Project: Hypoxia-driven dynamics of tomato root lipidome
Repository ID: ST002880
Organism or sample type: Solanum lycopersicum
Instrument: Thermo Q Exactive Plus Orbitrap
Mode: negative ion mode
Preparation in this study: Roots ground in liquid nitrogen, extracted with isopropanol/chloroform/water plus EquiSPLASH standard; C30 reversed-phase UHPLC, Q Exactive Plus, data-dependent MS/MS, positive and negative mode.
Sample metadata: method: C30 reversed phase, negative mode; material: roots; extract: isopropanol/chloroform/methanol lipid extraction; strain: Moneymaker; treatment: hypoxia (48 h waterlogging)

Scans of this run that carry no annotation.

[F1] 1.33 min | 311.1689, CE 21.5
139.1116|1604
155.1069|247
171.1018|7542
183.1023|369
185.1172|490
193.1229|476
201.1127|1628
211.1340|446
275.2021|1063
293.2124|4163
311.1696|10000

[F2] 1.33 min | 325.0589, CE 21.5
50.9636|139
52.9890|160
53.9353|155
100.0737|161
115.9194|164
162.0246|3027
163.0323|1472
171.1015|758
175.8651|461
235.1688|219
281.2126|194
307.1906|493
307.2235|301
325.0588|10000

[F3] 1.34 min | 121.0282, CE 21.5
94.0283|198
121.0282|10000

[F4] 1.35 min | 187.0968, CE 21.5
59.0122|493
97.9295|182
98.9375|221
99.9242|276
107.0051|157
113.9248|486
115.9200|231
116.9276|232
125.0959|4358
126.0986|251
141.1274|2252
142.8965|277
143.1068|263
143.8974|527
158.8921|429
159.8924|611
169.0862|232
187.0970|10000

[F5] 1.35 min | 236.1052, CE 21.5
87.9240|80
103.9191|231
176.0245|210
177.0905|69
178.0402|178
192.1147|186
199.8506|78
200.8511|65
218.0948|79
236.1053|10000

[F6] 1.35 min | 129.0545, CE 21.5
57.0331|3208
67.0173|3333
70.0539|10000
70.0582|9702
84.9370|3989
84.9836|7915
85.0281|8169
99.9243|9873
116.9274|2136
129.0544|5430

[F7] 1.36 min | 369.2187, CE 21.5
68.9940|786
69.9281|582
71.0752|1949
71.0803|1738
71.0835|917
103.9582|590
112.9842|10000
162.8923|1046
369.2166|1373

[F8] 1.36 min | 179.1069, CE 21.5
179.0743|65
179.1069|10000
179.1399|67

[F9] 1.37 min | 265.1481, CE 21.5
96.9584|143
265.1478|10000

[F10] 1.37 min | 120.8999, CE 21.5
69.9444|10000

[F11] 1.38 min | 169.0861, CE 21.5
125.0597|692
125.0959|10000
134.8649|572
134.8933|2461
169.0862|2976

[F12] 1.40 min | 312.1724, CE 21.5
135.0853|106
139.1119|214
162.1218|125
163.8388|204
171.1013|803
172.1048|785
202.1160|146
202.7925|116
276.2046|162
294.2156|1083
312.1720|10000

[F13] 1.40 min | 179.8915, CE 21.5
115.9194|10000

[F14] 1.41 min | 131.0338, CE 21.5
50.9462|345
85.0642|980
87.0437|2881
92.0933|344
98.9376|653
99.9243|5044
113.0232|601
113.9249|10000
131.0336|1365

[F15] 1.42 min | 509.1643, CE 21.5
68.9943|774
69.7749|510
112.9843|10000

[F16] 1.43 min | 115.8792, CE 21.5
70.0851|650
70.0894|878
99.9243|10000
115.8800|529

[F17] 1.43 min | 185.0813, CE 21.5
57.0330|724
99.9243|2192
117.9272|934
123.0803|961
125.0958|1100
138.8896|896
140.8663|1873
140.8988|3062
141.0909|9902
156.8942|4429
185.0812|10000

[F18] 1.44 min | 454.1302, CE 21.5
99.9242|10000
115.9194|5664
125.9239|1324
144.9220|8398
409.1308|9346

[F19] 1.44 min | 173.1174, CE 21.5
57.0330|1270
59.0123|1901
70.9324|2009
70.9362|835
71.0124|2286
73.0282|925
83.0122|626
85.9452|569
99.0074|2195
99.9244|9321
100.9323|3857
101.9398|581
111.0075|599
111.0802|5375
115.9194|8241
116.9273|10000
127.1116|784
129.0910|843
129.8782|1751
129.9351|1823
142.9975|840
173.1173|7457

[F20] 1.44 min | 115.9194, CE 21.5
99.9243|1078
115.9194|10000

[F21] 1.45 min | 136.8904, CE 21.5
52.8979|71
53.9897|76
69.9159|677
69.9202|159
93.0331|645
103.9430|70
136.8905|10000

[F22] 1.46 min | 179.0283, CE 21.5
179.0319|51
179.0738|76
179.1069|10000
179.1324|62
179.1397|63

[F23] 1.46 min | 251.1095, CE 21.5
57.0331|825
71.0775|1335
71.0817|835
71.0849|574
85.0281|1475
99.0074|2855
101.0231|571
111.0076|1366
112.9850|374
115.1278|335
129.0180|10000
173.0084|2158
197.7880|344
205.1036|6983
207.1744|612
212.8474|388
219.0143|809
251.1099|467

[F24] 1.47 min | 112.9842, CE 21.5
68.9943|10000
112.9843|905

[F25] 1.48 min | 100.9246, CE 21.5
70.9684|226
70.9727|162
100.9246|10000

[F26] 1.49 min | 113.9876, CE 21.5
68.9943|10000
69.9976|8154
97.9299|6479
113.9875|1836

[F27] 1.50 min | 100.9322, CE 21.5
99.9244|2673
100.8968|73
100.9030|72
100.9246|2712
100.9322|10000
100.9638|66

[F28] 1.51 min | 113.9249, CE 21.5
68.9942|1504
69.9976|1401
97.9299|1100
113.9249|10000

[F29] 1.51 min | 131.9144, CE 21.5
99.9243|1073
100.9323|614
115.9194|10000

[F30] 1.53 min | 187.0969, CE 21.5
59.0124|431
62.0179|183
97.9299|331
99.9243|457
113.9249|759
115.9192|357
116.9276|275
125.0958|4773
126.0994|306
129.0542|191
141.1274|571
142.8975|429
142.9281|375
143.1067|262
143.8979|370
158.8922|704
159.8933|688
187.0970|10000

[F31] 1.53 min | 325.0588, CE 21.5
131.8747|144
162.0247|2778
163.0327|1282
171.1017|732
174.9557|110
175.8647|291
197.8557|114
199.8499|173
201.1126|124
281.2113|143
325.0589|10000

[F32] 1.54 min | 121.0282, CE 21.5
70.8765|135
94.0282|209
100.9244|161
121.0282|10000

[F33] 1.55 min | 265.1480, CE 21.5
96.9584|128
265.1479|10000

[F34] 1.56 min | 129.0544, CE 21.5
57.0329|2205
67.0172|2054
84.9835|6675
85.0280|3706
87.9864|1571
97.9300|1909
99.9243|10000
115.9202|2339
129.0543|5151

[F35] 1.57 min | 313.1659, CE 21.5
75.0072|5440
91.0206|10000
152.1010|661
163.8391|1004
171.1015|642
172.1044|895
173.1078|623
220.9408|566
223.9085|656
255.2324|920
267.1602|840
267.1965|1048
295.2230|741
297.0451|690
313.1678|9533

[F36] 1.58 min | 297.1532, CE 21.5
87.0075|93
89.9250|93
134.8936|88
181.1192|79
198.9568|86
216.8519|85
238.8268|88
253.1441|107
297.1527|10000

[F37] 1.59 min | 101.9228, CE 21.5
99.9243|10000
101.9226|3923

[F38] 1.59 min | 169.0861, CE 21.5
125.0959|10000
134.8934|1241
169.0863|2751

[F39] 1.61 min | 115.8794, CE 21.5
69.8992|2181
99.9243|10000
115.8779|638

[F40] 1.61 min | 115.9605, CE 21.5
69.0715|1577
99.9243|10000
115.9598|562

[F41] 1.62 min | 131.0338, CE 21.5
69.9526|2578
85.0644|430
87.0438|1331
98.9376|401
99.9243|4280
113.9249|10000
131.0336|814

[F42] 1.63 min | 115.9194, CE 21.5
70.4587|190
99.9244|1064
115.9194|10000

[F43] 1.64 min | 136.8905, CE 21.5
92.9277|68
93.0331|540
125.1110|71
130.1164|68
136.8905|10000

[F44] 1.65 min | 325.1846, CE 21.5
162.0245|1760
163.0324|769
171.1015|674
175.8652|266
248.2617|145
304.0395|154
307.1909|234
307.2282|163
320.8697|146
325.1844|10000

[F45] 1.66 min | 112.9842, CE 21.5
68.9943|10000
112.9843|978

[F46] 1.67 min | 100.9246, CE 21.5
99.9244|2490
100.8982|52
100.9247|2419
100.9322|10000
100.9626|53

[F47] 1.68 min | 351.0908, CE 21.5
71.0810|360
96.9589|310
99.9244|2959
131.9144|10000
351.0920|768

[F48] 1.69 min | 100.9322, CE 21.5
99.9244|2410
100.8988|64
100.9247|2396
100.9322|10000

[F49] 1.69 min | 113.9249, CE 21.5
68.9942|1242
69.9976|1083
97.9299|1232
113.9249|10000

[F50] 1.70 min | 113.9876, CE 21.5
68.9943|10000
69.9976|8330
97.9299|9271
113.9874|1940

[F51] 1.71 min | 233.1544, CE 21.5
233.0440|70
233.1052|66
233.1544|10000
233.2031|53

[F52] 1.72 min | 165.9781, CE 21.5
57.9743|67
66.0932|71
68.9313|1969
71.0023|77
134.0054|86
165.9781|10000

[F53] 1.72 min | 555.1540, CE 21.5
100.9322|1323
115.9194|2942
158.9745|10000
159.9753|359

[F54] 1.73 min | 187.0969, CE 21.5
59.0123|373
98.9377|304
99.9243|338
103.9353|156
113.9249|759
115.9194|217
116.9274|177
125.0958|4827
126.0995|295
141.1272|301
142.8970|487
142.9276|255
143.8976|527
158.8920|711
159.8929|992
187.0969|10000

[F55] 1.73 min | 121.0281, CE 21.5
94.0283|332
121.0282|10000

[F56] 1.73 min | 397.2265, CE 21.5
86.1061|145
99.0071|513
100.0105|154
119.0708|145
163.0325|224
238.1422|133
337.1569|297
397.2265|10000

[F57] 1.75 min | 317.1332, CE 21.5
99.9245|642
100.9245|327
112.9839|312
115.9193|338
116.9195|422
116.9274|322
161.9687|4377
162.0252|378
163.0319|377
163.9659|1925
219.0594|9648
249.8264|313
272.0650|1002
275.1225|10000
284.7818|702
317.1309|2354

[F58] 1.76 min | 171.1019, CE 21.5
70.9213|299
71.0743|370
71.0794|1113
71.0828|580
71.0859|443
99.9243|463
127.0748|3035
127.1112|727
134.8936|443
171.1018|10000

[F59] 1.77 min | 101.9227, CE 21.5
99.9243|10000
101.9226|4529

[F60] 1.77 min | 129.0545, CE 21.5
84.9373|2045
84.9836|5610
85.0280|1637
99.9243|10000
101.0231|1526
129.0542|4268

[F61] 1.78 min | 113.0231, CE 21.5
68.9228|319
68.9942|10000

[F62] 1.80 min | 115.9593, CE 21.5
99.9243|10000
115.9611|574

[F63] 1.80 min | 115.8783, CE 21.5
99.9244|10000
115.8782|524
